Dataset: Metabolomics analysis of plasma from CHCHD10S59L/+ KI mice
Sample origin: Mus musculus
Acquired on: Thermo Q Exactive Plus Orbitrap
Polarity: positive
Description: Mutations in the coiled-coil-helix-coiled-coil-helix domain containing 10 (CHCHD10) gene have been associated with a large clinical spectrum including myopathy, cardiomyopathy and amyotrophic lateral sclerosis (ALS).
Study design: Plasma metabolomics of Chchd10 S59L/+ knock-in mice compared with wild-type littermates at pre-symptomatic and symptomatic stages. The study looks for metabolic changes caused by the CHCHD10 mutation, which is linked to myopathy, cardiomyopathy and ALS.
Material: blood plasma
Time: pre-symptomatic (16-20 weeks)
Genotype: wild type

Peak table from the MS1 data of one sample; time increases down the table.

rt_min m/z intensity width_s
3.96 365.107 7.5e5 13
3.96 112.076 6.2e5 57
3.97 232.130 6.9e5 7
3.99 353.208 5.6e5 10
4.00 476.308 6.1e5 13
4.01 342.141 9.0e5 3
4.02 203.103 6.2e5 9
4.04 286.115 4.9e5 13
4.05 239.176 1.8e6 14
4.08 158.045 7.9e5 7
4.08 184.064 5.9e5 8
4.09 404.238 6.2e5 21
4.10 434.249 3.2e6 22
4.11 160.061 6.8e5 7
4.17 219.098 1.2e6 5
4.20 72.082 4.8e5 2
4.20 114.092 5.6e5 62
4.21 259.174 7.3e5 14
4.21 60.045 4.7e5 43
4.22 122.097 2.7e6 65
4.22 234.145 6.1e5 8
4.24 129.066 5.6e5 12
4.24 172.061 2.9e6 8
4.25 84.045 1.3e6 13
4.25 197.031 8.0e5 8
4.25 171.077 8.0e5 10
4.26 256.092 2.0e6 11
4.27 300.291 6.1e5 20
4.28 151.116 6.2e5 117
4.30 211.069 2.2e6 10
4.31 342.141 1.2e6 1
4.32 243.171 4.9e5 21
4.32 321.218 4.7e5 7
4.33 197.054 1.4e6 10
4.35 338.170 1.8e6 7
4.35 175.072 2.0e6 15
4.36 220.130 6.3e5 18
4.36 361.246 6.3e5 9
4.37 229.228 4.9e5 19
4.39 72.082 6.4e5 24
4.47 421.237 5.2e5 19
4.52 420.233 2.0e6 20
4.55 243.073 6.0e5 7
4.55 342.141 4.7e5 3
4.63 127.039 8.4e5 9
4.64 303.072 1.3e6 9
4.65 108.012 3.1e6 15
4.65 127.026 2.4e6 14
4.66 167.049 1.7e6 13
4.66 626.083 1.3e6 18
4.67 376.053 7.1e5 20
4.67 60.057 5.8e5 13
4.68 127.022 8.2e5 14
4.68 128.027 6.7e5 13
4.68 72.082 6.6e5 5
4.69 501.068 1.4e6 22
4.69 751.099 7.2e5 17
4.73 428.376 1.1e6 13
4.73 421.181 5.0e5 15
4.75 72.082 6.0e5 2
4.76 272.259 1.2e6 17
4.77 74.072 1.9e6 3
4.79 351.138 1.6e6 25
4.80 342.141 7.6e5 2
4.81 72.082 6.3e5 6
4.81 74.072 2.4e6 6
4.82 112.088 6.7e5 2
4.82 418.217 7.4e5 14
4.82 112.076 4.7e5 6
4.85 425.347 5.4e5 13
4.85 218.114 9.2e5 8
4.85 201.087 7.2e5 9
4.86 446.249 7.0e5 1
4.88 112.076 4.7e5 2
4.89 60.045 5.1e5 37
4.90 112.088 2.0e6 10
4.91 156.102 8.5e5 9
4.92 61.041 9.0e5 14
4.94 72.082 7.0e5 5
4.94 102.092 5.4e5 9
4.94 424.344 2.0e6 13
4.97 102.092 8.3e5 2
4.98 102.092 9.1e5 2
5.00 376.206 5.1e5 10
5.01 108.012 9.5e5 5
5.01 406.217 7.4e5 15
5.02 174.149 1.6e6 8
5.02 398.328 1.6e6 12
5.02 102.092 8.4e5 1
5.02 419.162 5.6e5 27
5.03 193.163 2.9e6 8
5.03 72.082 7.0e5 8
5.04 111.056 6.7e5 7
5.04 399.332 4.7e5 11
5.04 418.158 2.9e6 26
5.04 61.041 8.9e5 58
5.05 88.076 2.4e6 167
5.06 114.092 6.0e5 65
5.07 342.141 1.5e6 1
5.07 170.118 8.3e5 1
5.07 220.130 8.0e5 13
5.07 147.077 6.3e5 12
5.08 175.072 9.1e5 11
5.10 108.012 6.9e5 3
5.12 305.135 6.3e5 2
5.15 108.012 5.3e5 2
5.15 88.088 4.9e5 7
5.16 72.082 7.0e5 5
5.16 396.312 4.7e5 11
5.17 108.012 5.1e5 11
5.20 111.056 1.1e6 23
5.21 370.297 1.4e6 12
5.21 289.101 7.0e5 9
5.21 404.202 4.9e5 16
5.26 188.129 7.6e5 11
5.26 142.123 4.9e5 11
5.27 342.141 2.8e6 1
5.28 372.312 1.8e6 9
5.30 174.149 6.1e5 7
5.33 342.141 2.5e6 1
5.33 275.143 1.2e6 15
5.33 272.136 5.9e5 16
5.35 102.128 1.3e6 8
5.35 116.082 8.4e5 11
5.36 346.224 8.3e5 7
5.37 305.135 5.1e5 1
5.38 297.182 1.3e6 8
5.39 302.172 6.6e5 7
5.40 173.093 6.6e5 2
5.40 189.088 5.0e5 2
5.45 342.141 2.9e6 2
5.45 364.123 6.5e5 2
5.47 343.144 5.3e5 1
5.48 130.160 6.5e5 147
5.50 359.190 1.1e6 6
5.50 134.118 1.8e6 10
5.50 202.094 8.7e5 9
5.53 342.141 2.9e6 4
5.54 267.117 1.1e6 4
5.54 364.123 5.3e5 4
5.55 170.118 9.5e5 1
5.56 344.281 8.6e5 7
5.56 321.218 6.3e5 10
5.57 192.160 7.3e5 7
5.59 86.097 4.9e5 9
5.61 74.061 8.8e5 56
5.63 167.093 6.4e5 1
5.63 342.141 2.3e6 6
5.66 142.087 8.2e5 13
5.67 167.093 2.2e6 4
5.69 315.229 1.3e6 10
5.69 364.123 6.8e5 4
5.74 215.176 7.5e5 9
5.74 171.077 7.5e5 2
5.74 173.093 6.9e5 2
5.74 153.066 5.4e5 2
5.74 174.124 7.4e5 6
5.74 189.088 7.1e5 1
5.75 559.333 9.9e5 5
5.76 116.108 1.0e6 6
5.76 272.136 4.9e5 6
5.78 287.234 1.3e6 5
5.78 271.203 5.6e5 50
5.79 363.229 5.7e5 6
5.80 112.076 6.0e5 66
5.81 147.048 8.0e5 9
5.81 149.101 6.8e5 127
5.82 335.198 2.0e6 4
5.82 72.082 1.0e6 44
5.83 124.087 5.2e5 60
5.83 209.118 5.0e5 10
5.84 143.073 7.2e5 2
5.84 150.128 6.0e5 118
5.84 142.065 6.5e5 2
5.84 115.055 5.8e5 2
5.85 226.144 3.0e6 10
5.85 374.209 1.4e6 3
5.85 143.073 9.5e5 1
5.85 237.088 7.7e5 5
5.85 191.107 2.0e6 9
5.85 117.058 9.1e5 2
5.85 119.069 7.7e5 5
5.85 243.171 6.1e5 7
5.86 142.065 8.3e5 2
5.86 337.213 5.7e5 3
5.87 130.066 1.5e6 5
5.87 122.097 2.8e6 95
5.87 173.093 1.9e6 1
5.87 171.077 1.7e6 1
5.87 153.066 9.4e5 1
5.87 339.141 9.3e5 1
5.87 351.141 9.2e5 1
5.87 305.135 9.2e5 3
5.87 380.097 8.7e5 2
5.87 111.056 8.3e5 2
5.87 231.098 7.9e5 2
5.87 180.087 6.5e5 2
5.87 323.145 6.0e5 1
5.87 245.114 6.0e5 1
5.87 219.098 5.9e5 1
5.87 158.084 5.8e5 5
5.87 337.125 5.3e5 1
5.87 145.076 5.1e5 5
5.87 112.051 5.0e5 2
5.87 335.146 4.7e5 2
5.87 201.087 4.7e5 1
5.88 170.060 3.0e6 5
5.88 128.071 1.7e6 8
5.88 143.073 1.1e6 2
5.88 115.055 7.3e5 3
5.88 136.076 5.4e5 4
5.88 209.093 2.7e6 3
5.88 147.064 1.8e6 4
5.88 192.066 1.3e6 3
5.88 206.095 6.6e5 2
5.88 409.188 6.4e5 4
5.88 366.276 6.2e5 3
5.88 160.076 1.0e6 5
5.88 218.093 5.6e5 4
5.89 243.054 1.2e6 2
5.89 157.077 1.1e6 6
5.89 329.245 7.3e5 2
5.89 231.171 5.8e5 3
5.89 144.066 1.3e6 8
5.89 158.118 6.5e5 5
5.90 323.234 1.2e6 2
5.90 316.249 7.2e5 4
5.90 319.112 7.1e5 2
5.90 231.075 5.8e5 2
5.90 151.116 5.1e5 4
5.90 169.986 5.3e5 9
5.91 475.135 1.0e6 2
5.91 362.243 7.5e5 2
5.92 74.097 1.6e6 5
5.92 210.111 6.6e5 1
5.92 234.111 5.3e5 6
5.92 327.117 1.9e6 1
5.92 83.061 1.3e6 6
5.92 289.101 8.5e5 2
5.92 86.061 7.2e5 68
5.92 543.122 5.2e5 2
5.92 118.123 4.9e5 3
5.94 116.108 8.8e5 2
5.94 317.049 8.4e5 3
5.94 385.037 2.1e6 3
5.95 72.082 1.3e6 4
5.95 249.130 6.8e5 5
5.95 282.230 6.0e5 2
5.95 173.079 5.3e5 4
5.96 80.949 9.7e5 4
5.97 174.124 6.5e5 5
6.00 211.070 2.2e6 1
6.00 80.949 1.4e6 3
6.00 102.092 8.4e5 3
6.00 446.248 6.8e5 2
6.00 375.211 6.2e5 1
6.01 226.863 5.0e5 5
6.02 146.082 3.0e6 9
6.02 128.071 1.0e6 2
6.02 202.069 8.0e5 11
6.02 230.064 1.2e6 4
6.02 90.986 7.6e5 3
6.04 90.968 8.0e5 3
6.04 158.943 5.9e5 4
6.04 327.117 1.7e6 3
6.04 635.882 3.4e6 18
6.04 132.004 1.7e6 22
6.04 737.362 1.2e6 14
6.04 128.071 8.9e5 1
6.05 703.870 2.7e6 18
6.05 772.859 9.7e5 16
6.05 90.969 7.0e5 3
6.05 227.042 6.8e5 7
6.06 567.894 3.3e6 19
6.06 80.949 1.1e6 2
6.06 199.991 5.8e5 18
6.06 771.356 1.5e6 16
6.06 128.071 8.9e5 5
6.06 805.851 6.9e5 10
6.07 703.368 5.6e5 7
6.08 568.895 1.4e6 18
6.08 839.846 1.1e6 18
6.08 771.858 2.8e6 18
6.08 172.095 2.6e6 30
6.08 364.932 1.5e6 17
6.08 636.883 1.3e6 18
6.08 805.350 1.3e6 18
6.09 270.978 5.9e5 18
6.09 446.248 7.4e5 1
6.09 375.212 7.3e5 2
6.10 91.981 1.5e6 20
6.11 82.946 6.1e5 5
6.11 420.887 1.9e6 3
6.11 352.899 1.6e6 2
6.11 218.920 1.4e6 2
6.11 488.874 1.3e6 5
6.11 624.850 1.1e6 2
6.11 556.862 1.1e6 5
6.11 692.837 8.8e5 3
6.11 760.825 6.3e5 2
6.12 80.949 1.9e6 3
6.12 104.108 7.9e5 2
6.12 422.883 6.1e5 2
6.12 668.872 1.2e6 15
6.12 737.863 4.6e5 6
6.13 319.151 2.2e6 5
6.13 226.862 6.8e5 10
6.13 90.986 6.1e5 4
6.14 432.919 2.2e6 19
6.17 170.079 1.9e6 20
6.17 160.969 1.2e6 18
6.17 128.071 9.5e5 3
6.17 135.003 8.9e5 17
6.17 839.344 5.8e5 5
6.17 146.081 2.6e6 2
6.19 116.071 1.7e6 5
6.19 228.085 8.3e5 13
6.20 227.042 7.6e5 7
6.20 558.859 5.9e5 3
6.21 141.066 6.5e5 3
6.21 156.063 6.1e5 12
6.21 92.982 6.0e5 18
6.21 217.020 5.2e5 2
6.22 310.020 6.9e5 2
6.22 278.038 7.3e5 10
6.22 332.040 4.7e5 4
6.23 617.977 7.6e5 9
6.24 146.081 2.7e6 2
6.25 549.989 1.2e6 10
6.25 226.861 4.7e5 9
6.25 116.071 1.8e6 5
6.25 128.071 1.1e6 4
6.25 167.090 9.4e5 8
6.27 482.001 9.5e5 7
6.27 61.041 6.8e5 5
6.27 103.055 1.1e6 8
6.27 685.964 5.4e5 10
6.28 414.014 8.6e5 8
6.28 211.054 1.7e6 10
6.30 90.968 4.8e5 2
6.31 106.087 1.1e6 2
6.31 90.986 5.4e5 6
6.33 88.076 9.5e5 10
6.33 74.097 7.6e5 7
6.33 248.126 2.5e6 7
6.33 559.333 7.3e5 2
6.33 61.041 6.3e5 3
6.34 252.075 9.3e5 3
6.34 194.115 5.6e5 12
6.34 289.101 9.9e5 2
6.34 136.112 8.9e5 8
6.34 167.093 5.9e5 2
6.34 312.108 4.9e5 3
6.35 317.185 1.2e6 2
6.35 267.117 6.9e5 2
6.35 150.128 5.4e5 9
6.35 362.243 5.9e5 2
6.36 128.071 1.2e6 6
6.36 158.118 6.5e5 3
6.36 83.061 1.4e6 4
6.36 282.230 8.9e5 2
6.36 152.107 5.1e5 2
6.37 128.071 1.3e6 1
6.37 61.041 7.6e5 2
6.38 104.108 9.9e5 7
6.38 85.065 5.4e5 2
6.38 173.079 5.6e5 11
6.38 124.087 4.7e5 12
6.39 223.142 1.8e6 3
6.40 61.041 6.1e5 1
6.40 217.105 5.2e5 14
6.40 176.129 6.2e5 2
6.41 234.111 6.2e5 6
6.41 301.213 5.5e5 4
6.42 72.082 4.9e5 2
6.42 74.097 9.6e5 3
6.43 104.108 7.8e5 2
6.44 497.348 8.6e5 5
6.45 61.041 6.9e5 6
6.48 74.097 7.8e5 2
6.49 475.366 8.2e5 5
6.50 516.004 2.5e6 7
6.50 380.029 1.6e6 7
6.50 583.992 1.4e6 7
6.50 83.061 1.2e6 14
6.50 719.968 7.7e5 6
6.50 448.017 2.4e6 7
6.50 87.101 2.2e6 8
6.50 244.054 2.1e6 8
6.50 651.980 1.0e6 7
6.50 225.158 9.8e5 3
6.50 601.094 6.9e5 6
6.51 246.207 1.3e6 4
6.52 329.143 1.3e6 6
6.52 397.131 1.3e6 6
6.52 364.122 5.5e5 4
6.52 465.119 7.0e5 7
6.52 533.106 6.6e5 6
6.52 787.956 6.5e5 7
6.52 215.176 4.8e5 5
